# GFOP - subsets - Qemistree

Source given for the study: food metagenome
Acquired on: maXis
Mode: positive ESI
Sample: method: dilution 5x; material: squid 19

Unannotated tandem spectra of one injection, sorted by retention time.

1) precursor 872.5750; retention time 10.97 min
m/z | rel_int
184.0737 | 1.8
261.1734 | 1.5
417.2462 | 1.1
475.2838 | 2.0
533.3292 | 1.5
591.3737 | 1.6
649.4142 | 1.4
707.4563 | 1.7
823.5396 | 1.6
872.5756 | 100.0

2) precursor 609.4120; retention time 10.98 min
m/z | rel_int
282.3138 | 5.7
568.4767 | 7.0
570.4748 | 2.3
609.4130 | 100.0

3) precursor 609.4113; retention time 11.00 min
m/z | rel_int
282.3187 | 4.7
283.3233 | 4.5
607.5307 | 3.6
609.4122 | 100.0

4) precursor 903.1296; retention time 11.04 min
m/z | rel_int
626.5238 | 9.3
627.5253 | 4.1
901.5945 | 30.6
903.1255 | 100.0

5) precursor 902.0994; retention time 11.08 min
m/z | rel_int
117.0905 | 1.3
533.3284 | 1.3
591.3787 | 1.8
649.4126 | 1.9
707.4481 | 1.5
708.4535 | 1.6
899.1249 | 1.6
899.6270 | 1.3
900.1222 | 1.2
902.0992 | 100.0

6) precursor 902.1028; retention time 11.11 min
m/z | rel_int
475.2874 | 1.1
533.3339 | 1.4
591.3707 | 2.5
649.4169 | 1.4
707.4603 | 2.1
765.5016 | 1.5
766.5106 | 1.1
878.5949 | 1.1
899.6171 | 2.2
902.0989 | 100.0

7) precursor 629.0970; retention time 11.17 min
m/z | rel_int
409.2661 | 2.7
627.3123 | 2.5
629.0947 | 100.0

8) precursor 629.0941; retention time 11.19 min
m/z | rel_int
585.5221 | 3.0
627.5159 | 1.7
629.0942 | 100.0

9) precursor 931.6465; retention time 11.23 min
m/z | rel_int
157.1026 | 1.8
186.1248 | 2.5
206.1366 | 1.3
273.1864 | 1.7
505.3283 | 1.6
563.3813 | 1.6
577.5229 | 2.0
649.4219 | 1.5
909.1138 | 1.3
931.6403 | 100.0

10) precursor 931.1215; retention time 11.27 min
m/z | rel_int
117.0908 | 1.4
157.1224 | 2.1
417.2492 | 2.1
475.2883 | 1.7
533.3331 | 1.1
603.5325 | 1.3
649.4074 | 1.7
823.5350 | 2.2
929.1429 | 1.1
931.1204 | 100.0

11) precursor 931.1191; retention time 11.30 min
m/z | rel_int
417.2491 | 1.4
475.2883 | 1.6
591.3729 | 2.4
649.4084 | 1.4
765.4958 | 1.6
823.5372 | 1.8
908.1194 | 1.6
928.1410 | 2.0
928.6514 | 1.7
931.1211 | 100.0

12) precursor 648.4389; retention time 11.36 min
m/z | rel_int
647.4342 | 21.2
647.7701 | 21.2
648.1072 | 92.1
648.4387 | 100.0
648.7754 | 63.4
648.8600 | 6.1

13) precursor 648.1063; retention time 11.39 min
m/z | rel_int
438.2964 | 3.2
648.1069 | 100.0

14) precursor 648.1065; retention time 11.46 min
m/z | rel_int
117.0908 | 1.2
389.2539 | 1.7
423.2612 | 1.2
438.2868 | 1.3
447.2916 | 1.4
505.3387 | 1.4
621.4131 | 1.8
632.0993 | 1.5
632.4413 | 1.8
648.1056 | 100.0

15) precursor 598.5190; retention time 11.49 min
m/z | rel_int
595.3814 | 3.0
598.5192 | 100.0

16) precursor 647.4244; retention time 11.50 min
m/z | rel_int
389.2513 | 3.5
438.2946 | 2.9
452.2820 | 2.9
632.0764 | 2.6
632.4148 | 6.7
632.7554 | 3.3
647.4247 | 100.0

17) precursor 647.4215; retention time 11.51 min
m/z | rel_int
87.0456 | 3.2
264.2655 | 4.1
389.2595 | 4.6
447.2993 | 3.3
533.3317 | 3.3
632.0848 | 7.6
632.4235 | 7.3
632.7574 | 6.6
633.0998 | 4.3
647.4227 | 100.0

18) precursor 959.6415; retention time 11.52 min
m/z | rel_int
87.0460 | 1.9
533.3281 | 1.7
591.3669 | 2.4
649.4149 | 2.0
765.4916 | 2.0
957.1641 | 2.1
959.6384 | 100.0

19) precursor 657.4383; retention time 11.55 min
m/z | rel_int
642.1024 | 6.3
654.4028 | 5.1
655.5306 | 5.8
657.4361 | 100.0

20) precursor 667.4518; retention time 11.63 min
m/z | rel_int
651.7678 | 5.2
652.1111 | 3.2
667.4498 | 100.0

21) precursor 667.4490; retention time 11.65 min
m/z | rel_int
651.4401 | 2.7
651.7731 | 6.4
652.1044 | 2.4
665.5331 | 3.4
667.4481 | 100.0

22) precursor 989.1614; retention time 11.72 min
m/z | rel_int
99.0818 | 3.3
417.2562 | 3.0
591.3865 | 3.0
707.4568 | 2.0
986.6821 | 2.1
989.1638 | 100.0

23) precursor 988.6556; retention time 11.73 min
m/z | rel_int
87.0470 | 3.5
765.5043 | 2.7
988.6631 | 100.0

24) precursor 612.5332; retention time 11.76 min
m/z | rel_int
609.3610 | 2.8
609.4270 | 3.1
609.5041 | 3.1
612.5356 | 100.0

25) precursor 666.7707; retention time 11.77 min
m/z | rel_int
236.2424 | 4.5
438.2896 | 6.2
496.2675 | 4.3
612.5347 | 6.2
621.4204 | 5.7
651.4373 | 7.4
652.1030 | 5.3
664.4794 | 4.1
666.7687 | 100.0

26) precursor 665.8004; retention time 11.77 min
m/z | rel_int
236.2430 | 82.0
495.2555 | 93.4
496.2657 | 69.5
551.3306 | 89.2
552.3347 | 69.5
607.3939 | 97.6
651.4236 | 70.7
651.7775 | 100.0
652.1071 | 58.7
663.4583 | 65.9

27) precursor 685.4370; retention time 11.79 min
m/z | rel_int
683.4456 | 0.7
685.4370 | 100.0

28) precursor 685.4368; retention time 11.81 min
m/z | rel_int
685.4371 | 100.0

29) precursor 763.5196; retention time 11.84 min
m/z | rel_int
101.0723 | 100.0
102.0750 | 4.6
184.0759 | 6.0
607.3964 | 4.0
623.5063 | 29.9
624.5082 | 12.5

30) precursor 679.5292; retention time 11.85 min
m/z | rel_int
551.3277 | 14.9
607.3969 | 13.0
663.4478 | 8.9
664.4601 | 6.7
676.7860 | 84.3
677.1205 | 100.0
677.4117 | 28.1
677.4542 | 60.8
677.7865 | 20.3
679.5293 | 83.2

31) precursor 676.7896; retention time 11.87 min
m/z | rel_int
661.4340 | 5.9
676.7879 | 100.0

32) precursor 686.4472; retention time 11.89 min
m/z | rel_int
394.2417 | 2.1
533.3337 | 2.1
670.7753 | 2.4
671.1237 | 2.4
671.4526 | 5.3
671.8020 | 1.9
683.4457 | 3.1
686.4495 | 100.0

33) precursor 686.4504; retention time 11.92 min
m/z | rel_int
423.2579 | 2.0
475.2872 | 1.6
481.3029 | 2.5
670.7891 | 4.1
671.1144 | 5.1
671.4485 | 4.5
672.1265 | 1.7
683.4376 | 1.8
684.4474 | 2.5
686.4502 | 100.0

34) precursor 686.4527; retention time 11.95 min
m/z | rel_int
417.2462 | 1.6
423.2710 | 1.5
559.5226 | 1.7
591.3574 | 1.4
670.7751 | 6.6
671.1181 | 4.5
671.4415 | 1.9
683.4443 | 2.1
686.4531 | 100.0

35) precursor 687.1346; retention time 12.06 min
m/z | rel_int
452.2838 | 1.3
496.8325 | 1.3
554.8821 | 1.5
615.5527 | 1.6
685.3297 | 1.3
685.4382 | 12.3
687.1356 | 100.0

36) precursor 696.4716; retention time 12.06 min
m/z | rel_int
675.4620 | 5.5
696.4686 | 100.0

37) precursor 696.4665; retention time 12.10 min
m/z | rel_int
467.3133 | 5.2
614.5507 | 4.8
680.7985 | 7.6
681.1309 | 5.6
696.4683 | 100.0

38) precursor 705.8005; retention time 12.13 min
m/z | rel_int
687.1432 | 5.5
690.1283 | 4.6
690.4602 | 5.5
690.8027 | 3.1
705.7995 | 100.0

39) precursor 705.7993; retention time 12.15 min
m/z | rel_int
539.3516 | 3.2
551.3284 | 2.6
640.5521 | 3.2
687.1360 | 2.5
687.4727 | 4.4
690.1321 | 9.9
690.4651 | 6.3
705.7997 | 100.0

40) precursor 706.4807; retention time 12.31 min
m/z | rel_int
640.5643 | 2.4
704.5876 | 3.3
706.4818 | 100.0

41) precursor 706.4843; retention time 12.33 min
m/z | rel_int
313.2042 | 2.0
554.8779 | 2.5
704.5890 | 3.2
706.4855 | 100.0

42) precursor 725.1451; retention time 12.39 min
m/z | rel_int
685.4379 | 13.9
686.4518 | 5.1
706.1501 | 5.9
706.4745 | 6.2
709.8067 | 5.3
710.1232 | 6.6
722.4818 | 6.7
725.1447 | 100.0

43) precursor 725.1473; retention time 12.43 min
m/z | rel_int
685.4316 | 14.9
706.8234 | 4.0
709.4822 | 4.5
709.8036 | 5.6
710.1447 | 5.9
725.1483 | 100.0

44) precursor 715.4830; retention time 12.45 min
m/z | rel_int
184.0715 | 5.9
712.4348 | 27.7
713.3607 | 13.1
713.4309 | 8.8
715.4803 | 100.0

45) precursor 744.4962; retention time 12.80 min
m/z | rel_int
184.0715 | 7.2
452.2806 | 5.0
725.4893 | 7.7
744.4907 | 100.0

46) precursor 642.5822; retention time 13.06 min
m/z | rel_int
639.4131 | 2.2
640.4108 | 11.5
640.9075 | 6.5
642.5807 | 100.0

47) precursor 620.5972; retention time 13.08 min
m/z | rel_int
224.2383 | 12.6
236.2378 | 100.0
237.2409 | 23.1
254.2471 | 16.6
264.2682 | 9.4
455.9873 | 8.0
477.9908 | 15.0
540.0054 | 35.5
558.0165 | 12.2
602.5858 | 9.4

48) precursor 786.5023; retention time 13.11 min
m/z | rel_int
164.0079 | 52.1
184.0734 | 36.3
623.5030 | 31.0
645.4843 | 100.0
646.4897 | 46.4
649.5188 | 79.0
650.5256 | 21.6
743.4613 | 55.7
744.4650 | 28.8
786.5035 | 98.0

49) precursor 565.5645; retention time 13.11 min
m/z | rel_int
281.2961 | 10.9
282.2793 | 98.1
283.2858 | 23.7
299.3052 | 36.3
300.3076 | 5.5
309.3282 | 16.3
310.3117 | 100.0
311.3144 | 31.2
327.3374 | 25.1
565.5601 | 12.9

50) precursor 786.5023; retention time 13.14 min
m/z | rel_int
120.9665 | 23.1
164.0091 | 52.9
184.0740 | 55.8
623.5012 | 32.3
645.4861 | 100.0
646.4865 | 48.6
649.5187 | 46.8
743.4624 | 57.9
744.4655 | 22.0
786.5032 | 92.0

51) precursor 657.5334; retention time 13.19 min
m/z | rel_int
276.2693 | 57.6
334.3115 | 47.8
335.3146 | 15.6
512.4832 | 31.9
514.4995 | 67.8
515.5024 | 27.7
530.4937 | 48.2
531.4948 | 18.7
532.5096 | 100.0
533.5118 | 34.4

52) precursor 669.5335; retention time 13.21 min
m/z | rel_int
288.2692 | 18.6
334.3089 | 32.2
512.4824 | 26.4
526.5024 | 65.4
527.5049 | 23.5
530.4932 | 51.5
531.4958 | 21.1
544.5103 | 100.0
545.5118 | 46.1
546.5236 | 55.7

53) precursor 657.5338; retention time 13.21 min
m/z | rel_int
276.2692 | 49.4
334.3110 | 56.0
512.4831 | 32.0
513.4869 | 15.9
514.4996 | 77.9
515.5025 | 38.2
530.4937 | 56.8
531.4979 | 32.5
532.5087 | 100.0
533.5137 | 32.4
